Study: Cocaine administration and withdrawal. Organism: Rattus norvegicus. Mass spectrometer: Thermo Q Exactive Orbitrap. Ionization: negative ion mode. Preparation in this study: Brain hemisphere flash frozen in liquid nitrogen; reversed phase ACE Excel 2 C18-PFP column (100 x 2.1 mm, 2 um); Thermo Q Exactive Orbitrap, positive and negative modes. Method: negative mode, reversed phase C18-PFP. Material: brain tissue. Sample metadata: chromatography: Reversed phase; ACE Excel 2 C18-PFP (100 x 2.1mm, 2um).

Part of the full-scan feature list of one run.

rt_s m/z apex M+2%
173 984.7 7.4e3 -
173 435.1 7.0e3 -
173 219.2 6.9e3 -
173 625.3 6.7e3 -
173 878.7 6.6e3 -
173 279.2 6.3e3 -
173 833.7 6.2e3 -
173 378.2 5.8e3 -
173 921.8 5.8e3 -
173 181.1 3.1e4 -
173 622.2 2.3e4 -
173 330.1 2.2e4 -
173 748.8 2.2e4 -
173 640.1 2.1e4 -
173 815.2 2.0e4 25
173 623.1 1.8e4 -
173 840.0 1.6e4 -
173 750.9 1.4e4 -
173 694.2 1.3e4 -
173 318.2 1.3e4 -
173 243.7 1.3e4 -
173 986.0 1.1e4 -
173 636.4 1.1e4 -
173 988.9 1.1e4 -
173 634.2 1.0e4 -
173 786.5 1.0e4 -
173 517.3 9.2e3 -
173 213.1 8.7e3 -
173 893.8 8.3e3 -
173 332.2 8.1e3 -
173 651.1 8.0e3 -
173 886.5 7.9e3 -
173 866.3 7.7e3 -
173 656.1 7.6e3 -
173 437.1 6.5e3 -
173 549.1 6.4e3 -
173 905.6 6.3e3 -
173 448.1 6.2e3 -
174 474.3 3.1e4 18
174 328.3 2.7e4 -
174 691.9 2.0e4 -
174 843.1 1.7e4 -
174 423.2 1.6e4 -
174 518.1 1.1e4 -
174 949.0 9.9e3 -
174 857.3 9.1e3 -
174 456.2 8.4e3 -
174 858.0 8.2e3 -
174 455.2 8.2e3 -
174 871.0 8.1e3 -
174 490.2 7.8e3 -
174 663.1 7.5e3 -
174 443.5 7.0e3 -
174 704.4 6.7e3 -
174 555.1 6.4e3 -
174 386.2 6.0e3 -
174 964.9 5.8e3 -
174 662.1 5.7e3 -
174 499.1 5.7e3 -
174 553.1 5.7e3 -
174 302.3 2.7e4 -
174 444.1 1.9e4 -
174 658.2 1.3e4 -
174 479.3 1.2e4 -
174 734.9 1.2e4 -
174 945.4 1.1e4 -
174 319.1 1.1e4 -
174 258.2 1.1e4 -
174 850.2 1.0e4 -
174 863.0 9.7e3 -
174 906.5 9.0e3 -
174 804.1 8.6e3 -
174 355.2 8.5e3 -
174 590.7 8.5e3 -
174 705.0 8.4e3 -
174 560.2 7.9e3 -
174 803.0 7.6e3 -
174 946.8 7.2e3 -
174 283.3 7.2e3 -
174 962.9 6.9e3 -
174 818.3 5.9e3 -
174 438.2 5.7e3 -
174 581.0 2.0e4 -
174 446.0 1.9e4 -
174 583.2 1.4e4 -
174 582.4 1.0e4 -
174 383.2 1.0e4 -
174 558.5 9.2e3 -
174 585.2 8.1e3 -
174 980.4 8.0e3 -
174 705.4 7.9e3 -
174 968.1 7.4e3 -
174 831.6 7.3e3 -
174 957.8 7.3e3 -
174 282.1 7.1e3 -
174 390.3 6.4e3 -
174 169.1 6.4e3 -
174 939.0 6.3e3 -
174 979.6 6.2e3 -
174 698.0 5.9e3 -
175 581.3 1.5e4 -
175 930.2 8.4e3 -
175 895.9 7.9e3 -
175 700.6 5.6e3 -
175 491.0 3.1e4 -
175 731.8 2.0e4 -
175 628.2 1.0e4 -
175 922.2 1.0e4 -
175 920.1 9.5e3 -
175 272.1 9.1e3 -
175 909.0 7.3e3 -
175 477.4 6.6e3 -
175 791.1 5.9e3 -
176 754.1 1.1e4 -
176 923.0 1.1e4 -
176 849.6 1.0e4 -
176 458.1 9.7e3 -
176 293.2 7.3e3 -
176 270.1 1.7e4 -
176 726.9 1.1e4 -
176 748.2 7.2e3 -
176 718.9 6.2e3 -
177 382.0 1.8e4 -
177 761.0 1.1e4 -
177 731.3 5.7e3 -
177 767.1 7.7e3 -
177 768.1 7.3e3 -
177 460.1 6.0e3 -
178 747.2 1.7e4 -
178 601.8 1.5e4 -
178 559.4 1.1e4 -
178 786.4 9.5e3 -
178 660.7 9.1e3 -
178 604.0 8.6e3 -
178 835.1 7.7e3 -
178 764.6 6.8e3 -
178 910.5 6.7e3 -
178 765.1 8.7e3 -
178 384.1 8.1e3 -
178 788.0 7.5e3 -
178 991.9 2.0e4 -
178 782.1 1.0e4 -
178 882.4 7.6e3 -
178 907.6 6.0e3 -
179 737.9 3.2e4 -
179 777.0 3.0e4 -
179 811.8 9.1e3 -
179 758.2 8.8e3 -
179 810.5 7.7e3 -
179 910.1 7.6e3 -
179 789.2 6.1e3 -
179 750.4 3.1e4 -
179 642.4 2.5e4 10
179 735.4 2.1e4 -
179 892.9 1.8e4 -
179 759.3 1.2e4 -
179 796.6 7.1e3 -
179 790.0 6.6e3 -
179 795.2 6.2e3 -
180 892.7 2.2e4 -
180 287.1 1.9e4 -
180 271.1 1.6e4 -
180 241.1 1.3e4 -
180 669.1 1.2e4 -
180 411.2 9.4e3 -
180 242.2 7.6e3 -
180 849.2 6.4e3 -
180 338.3 6.3e3 -
180 770.4 3.6e4 20
180 377.2 2.6e4 -
180 934.8 1.8e4 -
180 397.2 1.5e4 -
180 836.3 1.1e4 -
180 848.8 1.1e4 -
180 557.2 5.7e3 -
181 726.1 2.7e4 24
181 735.2 1.0e4 -
181 870.7 9.2e3 -
181 528.2 9.0e3 -
181 374.4 8.9e3 -
181 767.8 7.9e3 -
181 465.2 2.0e4 -
181 253.1 1.6e4 -
181 609.4 8.0e3 -
181 372.3 7.2e3 -
182 921.2 2.4e4 -
182 961.1 1.1e4 -
182 937.8 1.0e4 -
182 827.4 8.8e3 -
182 936.9 7.3e3 -
182 713.4 1.4e4 -
182 585.4 8.2e3 -
182 760.3 7.3e3 -
182 943.1 7.2e3 -
182 973.2 6.2e3 -
182 847.1 6.2e3 -
183 241.2 1.1e4 -
183 972.6 7.6e3 -
183 846.2 6.7e3 -
183 845.2 6.6e3 -
183 507.3 6.3e3 -
184 283.1 3.1e4 16
184 880.0 8.9e3 -
184 442.2 9.5e3 -
184 348.7 9.3e3 -
184 471.3 9.0e3 -
184 224.1 8.6e3 -
184 646.6 7.7e3 -
184 558.4 6.6e3 -
184 559.2 6.4e3 -
185 558.8 2.2e4 -
185 992.3 2.1e4 -
185 944.2 6.5e3 -
185 656.5 6.5e3 -
186 988.9 1.1e4 -
186 739.4 1.4e4 -
186 472.3 8.7e3 -
187 619.4 2.3e4 -
187 996.3 1.4e4 -
187 677.4 1.3e4 -
187 470.6 1.1e4 -
187 468.6 9.5e3 -
187 633.0 7.1e3 -
187 527.2 6.6e3 -
187 312.2 5.7e3 -
187 998.7 3.8e4 -
187 228.1 3.7e4 -
187 754.0 3.3e4 -
187 775.9 2.1e4 -
187 773.8 1.8e4 -
187 620.5 1.6e4 -
187 756.1 1.4e4 -
187 791.9 1.4e4 -
187 629.0 1.3e4 -
187 794.0 1.2e4 -
187 773.1 1.2e4 -
187 961.7 9.5e3 -
187 470.1 9.3e3 -
187 789.9 9.2e3 -
187 896.4 8.7e3 -
187 777.8 8.2e3 -
187 497.3 8.0e3 -
187 993.6 7.4e3 -
187 956.9 6.6e3 -
187 807.6 6.4e3 -
187 524.9 6.4e3 -
187 929.2 6.4e3 -
187 610.2 5.9e3 -
187 300.2 5.7e3 -
187 585.1 5.6e3 -
187 802.5 2.5e4 -
187 752.0 2.3e4 -
187 996.8 2.3e4 -
187 627.8 1.8e4 -
187 229.2 1.7e4 17
187 751.1 1.5e4 -
187 994.8 1.3e4 -
187 750.0 1.2e4 -
187 225.2 1.1e4 -
187 630.8 1.1e4 -
187 771.8 1.1e4 -
187 787.7 9.7e3 -
187 326.1 9.0e3 -
187 385.1 7.4e3 -
187 786.1 7.0e3 -
187 789.1 6.8e3 -
187 563.4 6.6e3 -
187 364.2 6.0e3 -
187 979.3 5.8e3 -
188 845.9 2.2e4 14
188 328.0 1.0e4 -
188 526.9 8.2e3 -
188 795.7 7.4e3 -
188 235.1 7.1e3 -
188 886.1 6.9e3 -
188 865.1 6.1e3 -
188 876.8 5.8e3 -
188 871.1 6.6e3 -
188 854.0 5.9e3 -
189 801.6 1.3e4 -
189 841.1 7.2e3 -
189 887.5 6.3e3 -
189 515.2 6.0e3 -
189 959.5 5.8e3 -
189 869.6 1.8e4 -
190 354.2 9.4e3 -
190 223.1 7.1e3 -
191 936.5 1.9e4 -
191 958.5 9.4e3 -
191 605.1 9.2e3 -
191 994.4 6.1e3 -
191 983.1 6.4e3 -
191 965.4 6.1e3 -
191 431.3 6.0e3 -
192 879.7 1.7e4 -
192 851.7 1.3e4 -
192 908.1 1.2e4 -
192 951.8 7.2e3 -
192 873.3 6.8e3 -
193 158.1 8.7e3 -
193 285.2 7.9e3 -
193 880.4 6.0e3 -
193 946.5 1.9e4 -
193 756.5 1.2e4 -
193 988.2 1.0e4 -
193 826.4 9.8e3 -
193 974.5 9.5e3 -
194 767.3 8.0e3 -
194 907.6 7.1e3 -
194 868.1 6.2e3 -
194 376.2 9.4e3 -
194 938.6 7.9e3 -
194 488.2 7.3e3 -
195 801.2 1.1e4 -
195 320.0 7.1e3 -
195 590.4 6.7e3 -
195 552.4 6.0e3 -
196 391.3 7.7e3 -
196 675.1 2.0e4 -
196 359.1 1.0e4 -
197 800.9 2.3e4 -
197 649.6 7.4e3 -
197 941.4 6.0e3 -
197 811.8 5.7e3 -
197 801.6 2.9e4 -
197 932.3 2.1e4 -
197 931.7 1.9e4 28
197 786.1 8.7e3 -
197 390.2 7.8e3 -
197 912.7 6.9e3 -
198 942.7 1.5e4 -
198 197.0 8.5e3 -
198 341.2 7.0e3 -
198 944.7 6.4e3 -
198 322.2 7.4e3 -
199 787.6 1.2e4 -
199 943.8 1.1e4 -
199 476.3 8.2e3 -
199 240.0 6.9e3 -
199 243.2 6.9e3 -
200 935.7 2.1e4 -
201 862.1 1.2e4 -
201 958.6 7.9e3 -
201 304.2 1.1e4 12
201 405.2 9.0e3 -
201 359.3 7.7e3 -
201 719.2 6.9e3 -
201 987.0 6.8e3 -
202 350.3 2.2e4 11
202 867.4 9.7e3 -
202 493.3 6.4e3 -
202 872.6 5.7e3 -
202 868.2 1.5e4 -
202 899.7 8.3e3 28
202 894.4 5.8e3 -
203 796.8 1.6e4 -
203 292.1 1.2e4 16
203 552.9 7.1e3 -
203 431.3 1.6e4 -
203 929.5 1.5e4 -
203 213.1 1.1e4 -
203 460.2 8.5e3 -
203 930.1 1.3e4 -
204 322.2 6.7e3 -
205 932.2 2.9e4 -
205 966.9 1.7e4 -
205 931.3 1.3e4 -
205 605.1 1.2e4 -
205 957.6 1.0e4 -
205 717.8 8.6e3 -
205 978.9 8.5e3 -
205 978.1 7.0e3 -
205 488.4 5.7e3 -
205 967.3 2.2e4 8
205 966.2 2.0e4 -
205 787.7 1.8e4 -
205 957.0 1.4e4 -
205 815.2 1.1e4 -
205 945.9 1.1e4 -
205 947.2 1.1e4 -
205 943.2 8.4e3 -
205 992.4 7.4e3 -
205 989.8 7.1e3 -
205 887.0 5.8e3 -
206 281.2 1.7e4 -
206 788.1 1.2e4 -
206 922.2 6.3e3 -
206 752.4 2.3e4 -
206 818.7 1.4e4 -
206 898.6 7.9e3 -
206 980.9 6.1e3 -
206 201.1 6.0e3 -
206 774.2 5.7e3 -
207 995.2 1.3e4 -
207 324.2 8.9e3 -
207 749.9 8.6e3 -
207 940.1 7.0e3 -
207 783.1 6.2e3 -
207 634.6 2.5e4 -
207 938.7 1.6e4 29
